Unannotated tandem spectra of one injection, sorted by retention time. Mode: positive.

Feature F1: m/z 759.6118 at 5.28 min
    184.0740 / 297
    701.5587 / 999
    759.6127 / 145

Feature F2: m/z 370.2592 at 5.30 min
    93.0714 / 25
    109.1033 / 16
    118.9209 / 61
    162.9472 / 242
    180.9548 / 81
    184.0744 / 41
    222.0179 / 44
    242.1352 / 24
    262.2518 / 229
    294.2037 / 26
    361.2514 / 256
    370.2590 / 999

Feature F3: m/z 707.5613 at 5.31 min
    184.0721 / 11
    524.5046 / 131
    648.4926 / 245
    707.5646 / 999

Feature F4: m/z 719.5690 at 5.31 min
    184.0734 / 360
    203.1444 / 25
    219.1740 / 199
    524.4934 / 17
    683.5439 / 19
    702.4460 / 159
    702.5483 / 16
    719.5674 / 999

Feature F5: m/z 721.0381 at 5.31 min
    184.0749 / 27
    262.2504 / 6
    398.1701 / 10
    461.7863 / 8
    461.8053 / 5
    462.2967 / 20
    500.4836 / 77
    501.4833 / 32
    518.4907 / 76
    519.4939 / 30
    650.4229 / 14
    655.4210 / 5
    661.4543 / 5
    680.4281 / 31
    681.4268 / 19
    690.9959 / 21
    691.4941 / 64
    703.4257 / 15
    718.7294 / 7
    721.0310 / 999

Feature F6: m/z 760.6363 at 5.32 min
    184.0737 / 218
    701.5598 / 95
    702.5614 / 999

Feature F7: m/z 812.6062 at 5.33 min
    184.0731 / 153
    618.1808 / 72
    754.5358 / 999
    794.5878 / 97
    812.5941 / 224

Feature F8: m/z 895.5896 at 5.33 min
    184.0732 / 179
    701.5557 / 999
    895.5842 / 236

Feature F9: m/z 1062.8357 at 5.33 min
    105.1084 / 45
    184.0752 / 189
    540.4767 / 165
    616.1707 / 44
    664.4539 / 69
    701.5552 / 999
    701.5935 / 129
    708.5651 / 47
    715.5660 / 95
    723.5356 / 977
    723.5757 / 94
    724.5398 / 430
    725.5370 / 179
    822.4996 / 102

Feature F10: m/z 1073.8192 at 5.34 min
    540.4632 / 41
    664.4642 / 225
    707.5663 / 77
    723.5403 / 999
    724.5577 / 55
    1042.9821 / 54
    1073.8223 / 688

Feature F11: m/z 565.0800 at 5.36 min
    195.0365 / 267
    310.9964 / 52
    329.0082 / 144
    371.0550 / 999
    565.0834 / 99

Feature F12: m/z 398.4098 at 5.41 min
    59.0631 / 999
    340.3581 / 322
    398.4112 / 460

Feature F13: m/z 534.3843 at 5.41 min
    116.9681 / 106
    195.0366 / 999
    239.2375 / 107
    534.3875 / 50

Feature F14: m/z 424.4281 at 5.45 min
    59.0630 / 999
    239.1490 / 55
    355.2523 / 73
    364.2539 / 219
    424.4253 / 534

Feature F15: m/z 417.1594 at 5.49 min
    147.1198 / 66
    215.1423 / 54
    223.0555 / 136
    229.0060 / 21
    335.1815 / 25
    361.0959 / 208
    417.1564 / 999

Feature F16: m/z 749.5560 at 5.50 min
    184.0727 / 59
    566.4901 / 180
    690.4819 / 264
    690.5624 / 32
    691.5598 / 192
    711.5363 / 18
    749.5531 / 999

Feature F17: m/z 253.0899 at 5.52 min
    59.0635 / 367
    116.9685 / 675
    134.9782 / 49
    195.0365 / 999
    253.0904 / 134

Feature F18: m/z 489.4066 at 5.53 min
    59.0618 / 165
    195.0380 / 275
    195.0540 / 52
    237.0823 / 272
    295.1352 / 43
    360.2159 / 95
    383.3206 / 49
    385.0093 / 25
    385.0273 / 49
    489.4033 / 999

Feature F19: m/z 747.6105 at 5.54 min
    184.0736 / 513
    689.5553 / 999
    729.5834 / 41
    730.5429 / 47

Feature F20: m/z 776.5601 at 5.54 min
    146.9815 / 46
    184.0737 / 133
    281.0497 / 56
    341.0191 / 56
    355.0688 / 165
    371.1008 / 152
    429.0865 / 82
    445.1198 / 77
    503.1028 / 46
    571.4671 / 71
    593.4510 / 917
    717.4431 / 999
    730.5411 / 61
    741.1831 / 78
    774.0216 / 43

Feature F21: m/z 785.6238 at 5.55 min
    184.0734 / 264
    593.4371 / 46
    599.5048 / 55
    600.5043 / 60
    727.5711 / 999
    767.5519 / 173

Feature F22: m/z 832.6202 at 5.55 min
    184.0734 / 164
    547.4747 / 41
    647.4630 / 44
    752.5263 / 45
    753.5240 / 43
    773.5056 / 51
    774.5665 / 999
    788.5140 / 90
    815.4157 / 50
    815.4487 / 65
    832.6178 / 213

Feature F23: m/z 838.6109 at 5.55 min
    184.0727 / 124
    780.5511 / 999
    838.6040 / 230

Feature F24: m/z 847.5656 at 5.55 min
    184.0672 / 72
    195.0343 / 49
    219.1714 / 326
    334.1751 / 108
    394.1945 / 140
    401.1907 / 224
    552.3345 / 374
    552.3539 / 69
    574.2440 / 85
    630.3141 / 237
    711.5480 / 94
    718.4142 / 63
    770.5202 / 962
    774.4838 / 229
    787.4985 / 241
    787.5244 / 373
    787.5516 / 66
    789.5480 / 165
    812.5793 / 67
    826.5189 / 102
    830.5286 / 999
    844.8525 / 68

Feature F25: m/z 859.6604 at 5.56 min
    59.0636 / 12
    184.0732 / 104
    412.0512 / 6
    413.2581 / 30
    413.2694 / 20
    571.4623 / 13
    594.4627 / 20
    718.4431 / 15
    730.5242 / 33
    732.5358 / 26
    736.3376 / 15
    752.5139 / 8
    753.5440 / 8
    777.5217 / 61
    777.5529 / 23
    799.5101 / 49
    799.5302 / 12
    800.5031 / 8
    801.5735 / 8
    801.6223 / 39
    801.6595 / 23
    859.6614 / 999

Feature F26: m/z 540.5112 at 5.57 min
    59.0632 / 422
    89.0622 / 55
    133.0853 / 45
    163.1132 / 20
    327.2014 / 98
    523.4022 / 160
    523.4435 / 53
    540.5074 / 999

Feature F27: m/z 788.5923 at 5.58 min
    184.0736 / 152
    730.5366 / 999
    788.5878 / 200

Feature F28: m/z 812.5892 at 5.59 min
    184.0742 / 135
    618.1819 / 49
    754.5339 / 999
    794.6059 / 85
    812.5924 / 359

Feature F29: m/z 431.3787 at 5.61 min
    116.9691 / 180
    163.1114 / 37
    164.1176 / 37
    165.0898 / 64
    166.0958 / 85
    195.0364 / 629
    237.0833 / 867
    431.3792 / 999

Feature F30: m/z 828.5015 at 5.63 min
    184.0729 / 228
    645.4731 / 86
    769.4606 / 91
    770.5078 / 69
    810.5903 / 999

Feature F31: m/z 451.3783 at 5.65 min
    59.0637 / 325
    71.0893 / 200
    151.0735 / 117
    163.0760 / 40
    165.0835 / 305
    201.1228 / 135
    233.1568 / 145
    279.1979 / 317
    307.2240 / 55
    307.2376 / 166
    348.8711 / 118
    451.3749 / 999

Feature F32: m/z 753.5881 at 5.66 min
    146.9828 / 11
    184.0725 / 277
    548.4791 / 22
    569.4470 / 11
    570.4577 / 70
    693.4462 / 14
    694.4489 / 120
    728.5696 / 17
    750.5475 / 24
    753.5846 / 999

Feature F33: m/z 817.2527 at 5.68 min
    184.0731 / 267
    185.0738 / 62
    219.1748 / 63
    756.5568 / 93
    757.5471 / 167
    758.5559 / 999
    759.5620 / 467
    778.5367 / 195
    779.5451 / 153
    780.5561 / 78
    817.2598 / 357

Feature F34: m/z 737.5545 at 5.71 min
    146.9856 / 11
    184.0731 / 34
    554.4916 / 154
    596.4656 / 18
    678.4842 / 228
    735.2169 / 15
    737.5524 / 999

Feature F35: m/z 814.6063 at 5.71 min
    184.0738 / 139
    756.5538 / 999
    814.6047 / 163

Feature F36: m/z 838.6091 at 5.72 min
    184.0734 / 112
    780.5541 / 999
    838.6047 / 227

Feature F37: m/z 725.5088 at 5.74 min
    542.4907 / 591
    666.4813 / 999

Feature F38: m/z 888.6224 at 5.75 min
    184.0728 / 105
    806.5084 / 93
    830.5688 / 999
    888.6208 / 202

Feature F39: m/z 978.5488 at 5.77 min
    195.0350 / 999
    782.5594 / 40
    783.5734 / 59
    784.5650 / 148
    978.5527 / 667

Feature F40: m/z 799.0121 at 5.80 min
    184.0746 / 999
    185.0750 / 75
    217.0208 / 73
    219.1786 / 57
    411.0473 / 123
    478.3331 / 60
    496.3383 / 49
    507.3901 / 50
    613.5043 / 55
    739.4789 / 60
    740.5462 / 383
    750.5789 / 45
    756.5677 / 334
    770.0262 / 138
    780.5439 / 716
    781.5599 / 871
    782.5583 / 609
    782.5982 / 108
    783.5553 / 201
    783.5997 / 185

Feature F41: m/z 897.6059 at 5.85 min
    184.0732 / 195
    703.5734 / 999
    897.6028 / 196

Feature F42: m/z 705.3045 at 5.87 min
    184.0737 / 999
    185.0767 / 243
    186.0779 / 72

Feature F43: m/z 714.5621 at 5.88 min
    184.0731 / 474
    542.4906 / 244
    573.4882 / 739
    666.4854 / 351
    703.5750 / 999
    704.5815 / 49

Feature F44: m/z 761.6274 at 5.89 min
    184.0734 / 267
    703.5740 / 999
    761.6245 / 140

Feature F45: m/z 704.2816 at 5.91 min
    184.0739 / 999
    185.0764 / 119

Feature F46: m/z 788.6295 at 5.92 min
    184.0732 / 209
    599.5029 / 16
    605.5107 / 13
    647.5027 / 199
    728.5187 / 26
    729.5027 / 13
    730.5414 / 17
    730.5934 / 9
    770.6148 / 13
    776.5876 / 14
    777.5854 / 13
    782.5795 / 12
    783.5714 / 13
    788.6251 / 999

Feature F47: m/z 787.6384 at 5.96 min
    184.0733 / 236
    729.5878 / 999
    787.6328 / 141

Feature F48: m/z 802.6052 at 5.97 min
    184.0736 / 138
    219.1740 / 103
    220.1774 / 46
    744.5530 / 999

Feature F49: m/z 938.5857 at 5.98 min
    184.0728 / 125
    744.5482 / 999
    880.5854 / 49
    938.5798 / 336

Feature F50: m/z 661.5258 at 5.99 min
    264.2687 / 143
    280.2647 / 54
    502.4959 / 514
    520.5065 / 999
    600.4927 / 42
    643.5114 / 166
    661.5289 / 891

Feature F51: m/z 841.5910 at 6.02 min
    184.0739 / 117
    782.5668 / 89
    783.5737 / 999

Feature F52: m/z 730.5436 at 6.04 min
    184.0738 / 999
    185.0768 / 221
    712.5833 / 57

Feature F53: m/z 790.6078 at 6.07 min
    184.0733 / 164
    369.3516 / 150
    404.3875 / 50
    732.5524 / 999
    790.6027 / 211

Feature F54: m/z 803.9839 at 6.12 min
    184.0732 / 977
    185.0784 / 131
    745.4911 / 52
    758.5471 / 44
    782.5655 / 985
    783.5693 / 999
    784.5746 / 320

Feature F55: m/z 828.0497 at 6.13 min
    184.0727 / 235
    623.5002 / 112
    645.4848 / 922
    768.5225 / 40
    769.4764 / 999
    770.5836 / 47
    806.5621 / 300
    828.0568 / 134

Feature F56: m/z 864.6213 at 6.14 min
    184.0737 / 102
    806.5672 / 999
    864.6208 / 144

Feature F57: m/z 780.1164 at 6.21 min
    184.0734 / 572
    185.0765 / 74
    597.4869 / 54
    721.4766 / 73
    758.5663 / 696
    759.5716 / 999
    760.5748 / 417

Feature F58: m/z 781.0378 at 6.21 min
    146.9816 / 126
    184.0729 / 791
    185.0756 / 146
    186.0789 / 62
    575.5029 / 201
    597.4863 / 613
    598.4909 / 96
    721.4760 / 903
    722.4833 / 205
    758.5665 / 551
    759.5712 / 956
    760.5735 / 999
    761.5781 / 621
    762.5742 / 149
    781.0457 / 58

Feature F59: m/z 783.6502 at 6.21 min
    125.0004 / 82
    184.0738 / 999
    184.9626 / 42
    185.0765 / 395
    781.0562 / 176

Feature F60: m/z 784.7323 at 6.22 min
    125.0004 / 49
    184.0739 / 999
    185.0769 / 489
    186.0785 / 215
    782.0554 / 100

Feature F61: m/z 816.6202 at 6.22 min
    184.0735 / 140
    758.5687 / 999
    816.6204 / 153

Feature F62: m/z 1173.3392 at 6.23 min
    184.0725 / 143
    758.5622 / 352
    759.5616 / 108
    760.5628 / 42
    780.5438 / 503
    780.5731 / 77
    781.5475 / 180
    782.5681 / 999
    783.5721 / 146
    804.5506 / 402
    805.5504 / 330
    806.5651 / 153
    808.5708 / 50
    808.6044 / 44
    830.5682 / 198
    1173.3236 / 100
    1173.3512 / 236

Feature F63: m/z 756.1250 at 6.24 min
    184.0745 / 999
    185.0768 / 70

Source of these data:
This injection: method: positive ion mode; run type: pooled QC
Dataset: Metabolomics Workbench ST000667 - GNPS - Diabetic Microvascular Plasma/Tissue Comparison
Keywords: Metabolomics Workbench, ST000667, MS analysis
Accession: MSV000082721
